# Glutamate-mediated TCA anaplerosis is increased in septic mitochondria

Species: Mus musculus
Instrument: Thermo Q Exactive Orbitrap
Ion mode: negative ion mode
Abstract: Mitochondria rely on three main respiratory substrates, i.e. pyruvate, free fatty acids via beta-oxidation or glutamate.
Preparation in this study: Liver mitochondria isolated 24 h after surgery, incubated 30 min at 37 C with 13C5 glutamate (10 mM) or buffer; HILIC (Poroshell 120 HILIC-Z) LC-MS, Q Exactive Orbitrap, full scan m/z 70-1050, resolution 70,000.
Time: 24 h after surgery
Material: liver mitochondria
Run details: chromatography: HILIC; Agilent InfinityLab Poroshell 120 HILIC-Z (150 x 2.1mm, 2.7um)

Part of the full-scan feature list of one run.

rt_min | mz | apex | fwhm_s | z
30.88 | 301.161 | 7.5e5 | 6 | 1
30.88 | 621.305 | 4.1e5 | 5 | 1
30.88 | 371.292 | 2.5e5 | 8 | -
30.89 | 345.244 | 3.6e5 | 8 | 1
30.90 | 332.272 | 3.2e5 | 35 | -
30.92 | 249.187 | 1.7e6 | 6 | 1
30.93 | 563.354 | 2.2e5 | 11 | 1
30.94 | 496.270 | 1.0e6 | 6 | 1
30.94 | 557.290 | 4.2e5 | 5 | 1
30.94 | 606.379 | 2.4e5 | 60 | -
30.95 | 355.265 | 9.9e5 | 12 | 1
30.96 | 346.287 | 2.8e5 | 23 | -
30.97 | 386.238 | 6.9e5 | 5 | 1
30.99 | 299.235 | 1.5e6 | 6 | 1
30.99 | 309.281 | 1.5e6 | 18 | 1
30.99 | 421.204 | 7.1e5 | 6 | 1
31.00 | 434.238 | 4.1e6 | 5 | 1
31.00 | 483.274 | 3.7e6 | 5 | 1
31.00 | 299.260 | 1.4e6 | 11 | 1
31.00 | 213.187 | 1.1e6 | 9 | 1
31.00 | 150.002 | 5.4e5 | 7 | -
31.01 | 440.387 | 2.6e5 | 6 | 1
31.01 | 323.260 | 2.6e5 | 6 | -
31.01 | 447.253 | 2.2e5 | 6 | -
31.01 | 500.408 | 2.2e5 | 6 | -
31.02 | 413.376 | 2.4e6 | 12 | 1
31.02 | 428.282 | 7.8e5 | 6 | 1
31.02 | 240.234 | 5.6e5 | 7 | 1
31.02 | 339.212 | 4.5e5 | 6 | -
31.02 | 558.487 | 2.4e5 | 50 | -
31.03 | 422.329 | 1.9e6 | 21 | -
31.03 | 415.355 | 1.8e6 | 9 | 1
31.03 | 212.166 | 5.9e5 | 6 | 1
31.03 | 272.224 | 3.3e5 | 7 | -
31.04 | 458.238 | 3.6e5 | 5 | 1
31.04 | 257.224 | 1.9e5 | 7 | -
31.06 | 381.233 | 1.3e6 | 5 | 1
31.06 | 441.265 | 7.0e5 | 5 | 1
31.06 | 468.284 | 6.3e5 | 5 | 1
31.06 | 423.332 | 5.1e5 | 20 | 1
31.06 | 353.232 | 2.7e5 | 5 | -
31.06 | 283.240 | 2.6e5 | 9 | -
31.06 | 461.153 | 2.6e5 | 8 | -
31.07 | 455.329 | 2.8e6 | 6 | 1
31.07 | 335.246 | 2.4e6 | 6 | 1
31.07 | 401.132 | 5.8e5 | 7 | -
31.07 | 465.324 | 3.0e5 | 10 | 1
31.08 | 236.177 | 2.1e5 | 6 | -
31.11 | 307.190 | 3.2e5 | 5 | -
31.11 | 371.318 | 2.4e5 | 5 | -
31.11 | 411.324 | 2.1e5 | 6 | -
31.12 | 321.244 | 1.0e6 | 7 | 1
31.12 | 599.360 | 2.9e5 | 5 | 1
31.13 | 597.306 | 2.2e6 | 5 | 1
31.13 | 653.302 | 3.1e5 | 5 | 1
31.14 | 388.254 | 1.0e6 | 5 | 1
31.14 | 554.528 | 3.0e5 | 12 | 1
31.14 | 443.387 | 2.0e5 | 8 | -
31.15 | 269.249 | 1.7e6 | 20 | 1
31.18 | 345.244 | 3.3e6 | 6 | 1
31.18 | 269.261 | 7.9e5 | 8 | 1
31.18 | 391.263 | 3.6e5 | 12 | 1
31.18 | 323.169 | 3.4e5 | 7 | 1
31.18 | 403.319 | 2.4e5 | 9 | -
31.18 | 436.254 | 2.0e5 | 5 | -
31.20 | 425.259 | 4.4e5 | 5 | 1
31.22 | 428.351 | 6.3e5 | 7 | 1
31.23 | 213.187 | 2.5e6 | 7 | 1
31.23 | 368.329 | 5.5e5 | 8 | 1
31.23 | 367.232 | 5.1e5 | 14 | 1
31.23 | 559.306 | 4.4e5 | 5 | 1
31.24 | 220.147 | 4.1e5 | 8 | -
31.25 | 332.272 | 2.5e5 | 6 | -
31.26 | 509.290 | 3.3e5 | 6 | 1
31.26 | 422.339 | 2.0e5 | 6 | -
31.26 | 407.329 | 1.9e5 | 8 | -
31.27 | 301.167 | 3.2e5 | 6 | -
31.28 | 417.212 | 6.7e5 | 16 | 1
31.29 | 417.335 | 1.2e6 | 11 | 1
31.29 | 316.148 | 3.1e5 | 11 | -
31.29 | 469.286 | 2.5e5 | 5 | 1
31.32 | 295.229 | 6.6e5 | 7 | 1
31.32 | 416.327 | 4.2e5 | 11 | -
31.32 | 539.354 | 3.1e5 | 10 | -
31.32 | 299.271 | 3.1e5 | 11 | -
31.32 | 346.251 | 2.5e5 | 6 | 1
31.33 | 415.355 | 2.3e6 | 8 | 1
31.33 | 225.198 | 2.4e5 | 10 | -
31.33 | 257.224 | 2.2e5 | 7 | -
31.36 | 374.282 | 3.1e5 | 15 | 1
31.36 | 535.306 | 1.9e5 | 5 | 1
31.37 | 436.285 | 5.2e5 | 59 | -
31.38 | 301.160 | 1.5e6 | 7 | 1
31.38 | 585.306 | 4.9e5 | 5 | 1
31.38 | 346.287 | 3.2e5 | 22 | -
31.38 | 413.268 | 2.1e5 | 10 | -
31.39 | 526.460 | 5.4e5 | 16 | -
31.40 | 341.270 | 3.3e5 | 6 | 1
31.42 | 621.402 | 3.3e5 | 5 | 1
31.43 | 440.351 | 3.1e5 | 6 | 1
